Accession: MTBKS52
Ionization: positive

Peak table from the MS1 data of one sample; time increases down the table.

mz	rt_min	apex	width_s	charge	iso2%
636.630	15.80	6.3e1	4	-	-
610.622	15.80	5.8e1	18	-	-
522.505	15.80	4.6e1	5	-	-
579.564	15.80	4.4e1	4	-	-
674.660	15.80	3.8e1	7	-	-
607.587	15.80	3.8e1	4	-	-
223.988	15.80	3.1e1	17	-	-
568.441	15.80	2.8e1	6	-	-
556.574	15.80	2.7e1	6	-	-
542.563	15.80	2.6e1	5	-	-
482.461	15.80	2.5e1	8	-	-
668.605	15.80	2.2e1	10	-	-
608.612	15.81	7.5e1	21	-	-
576.549	15.81	7.4e1	35	-	-
554.563	15.81	5.9e1	23	1	-
648.639	15.81	5.3e1	14	-	-
510.507	15.81	4.3e1	6	-	-
615.403	15.81	3.0e1	5	-	-
690.683	15.81	3.0e1	7	-	-
532.478	15.81	3.0e1	4	-	-
520.484	15.81	2.9e1	5	-	-
618.416	15.81	2.6e1	5	-	-
617.587	15.81	2.3e1	3	-	-
673.645	15.81	2.2e1	4	-	-
115.965	15.81	2.2e1	7	-	-
629.564	15.81	2.0e1	3	-	-
580.580	15.82	7.1e1	8	1	-
560.513	15.82	4.2e1	4	-	-
356.193	15.82	4.1e1	5	-	-
243.884	15.82	4.1e1	6	-	-
529.246	15.82	3.7e1	6	-	-
659.395	15.82	2.5e1	5	-	-
484.481	15.82	2.3e1	6	-	-
566.563	15.83	8.2e1	42	-	-
814.520	15.83	4.7e1	4	-	-
628.584	15.83	3.3e1	9	-	-
735.450	15.83	2.8e1	2	-	-
597.615	15.83	2.6e1	3	-	-
713.451	15.83	2.5e1	2	-	-
355.193	15.83	2.2e1	3	-	-
